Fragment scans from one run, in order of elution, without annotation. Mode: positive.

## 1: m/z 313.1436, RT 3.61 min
59.064 (2), 65.038 (1), 91.056 (97), 149.023 (100), 170.121 (4), 205.088 (38), 212.163 (3), 278.221 (6), 296.221 (6), 313.144 (44)

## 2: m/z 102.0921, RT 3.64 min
58.067 (11), 60.048 (100), 60.085 (19), 72.082 (3), 74.097 (8), 84.082 (2), 102.094 (78)

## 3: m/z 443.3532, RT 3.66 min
88.122 (11), 149.094 (7), 165.094 (34), 172.977 (8), 175.150 (12), 193.086 (17), 278.941 (20), 323.234 (55), 339.009 (71), 383.327 (52), 408.248 (100), 408.321 (24), 410.312 (20), 425.046 (6), 425.327 (12)

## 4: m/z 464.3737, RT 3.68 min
74.099 (34), 88.109 (2), 149.063 (1), 343.012 (1), 423.325 (100), 429.086 (3), 431.098 (5), 446.381 (5), 447.107 (11), 447.142 (2), 447.283 (2), 464.376 (57)

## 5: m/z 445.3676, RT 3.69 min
147.024 (22), 147.116 (16), 163.106 (5), 165.088 (50), 167.074 (27), 181.083 (8), 203.102 (8), 205.119 (23), 217.079 (10), 231.144 (6), 280.958 (13), 325.163 (14), 367.336 (11), 385.346 (12), 412.326 (12), 417.151 (60), 427.354 (100), 427.372 (37)

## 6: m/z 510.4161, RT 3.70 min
104.105 (10), 123.041 (2), 151.152 (5), 184.076 (28), 223.133 (5), 396.220 (4), 405.327 (16), 405.351 (17), 423.352 (14), 423.374 (2), 433.340 (5), 447.373 (9), 465.359 (66), 475.362 (2), 489.063 (20), 492.345 (5), 510.411 (100)

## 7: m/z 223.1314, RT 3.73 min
65.046 (9), 93.037 (11), 121.031 (29), 139.050 (7), 149.024 (89), 162.931 (11), 177.055 (31), 177.124 (4), 205.124 (87), 205.141 (12), 223.130 (100)

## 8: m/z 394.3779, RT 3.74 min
57.070 (7), 59.063 (60), 59.068 (17), 84.084 (8), 149.023 (68), 150.025 (43), 151.029 (67), 195.128 (24), 267.145 (7), 349.327 (16), 394.375 (100)

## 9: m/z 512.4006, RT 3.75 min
88.114 (99), 133.086 (11), 141.054 (11), 167.071 (10), 327.200 (18), 335.331 (15), 363.322 (22), 379.356 (56), 421.362 (62), 421.381 (17), 425.299 (22), 431.362 (27), 449.361 (49), 467.362 (17), 467.389 (20), 477.347 (22), 477.369 (17), 495.372 (100)

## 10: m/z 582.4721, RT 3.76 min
88.115 (19), 147.119 (14), 199.147 (16), 203.144 (16), 373.267 (22), 417.328 (30), 417.338 (49), 418.291 (18), 477.370 (19), 490.342 (94), 500.381 (19), 502.343 (39), 537.378 (79), 564.370 (48), 564.466 (21), 565.246 (57), 565.372 (21), 582.473 (100)

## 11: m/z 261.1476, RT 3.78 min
54.990 (6), 98.975 (100), 99.980 (24), 113.060 (4), 140.004 (25), 141.005 (19), 156.108 (5), 158.987 (5), 158.998 (26), 159.035 (18), 159.974 (5), 160.013 (7), 200.024 (11), 200.065 (9), 201.025 (19), 203.069 (5), 226.148 (26), 243.145 (6)

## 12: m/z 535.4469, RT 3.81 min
165.097 (23), 240.123 (9), 331.257 (7), 363.165 (14), 369.086 (4), 397.058 (15), 412.109 (32), 427.355 (68), 428.094 (15), 440.122 (13), 440.141 (12), 445.364 (100), 475.300 (16), 518.288 (13)

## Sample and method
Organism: Homo sapiens
Sample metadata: time: 7 days; material: white adipose tissue; dose: 1 uM; method: positive ion mode
Data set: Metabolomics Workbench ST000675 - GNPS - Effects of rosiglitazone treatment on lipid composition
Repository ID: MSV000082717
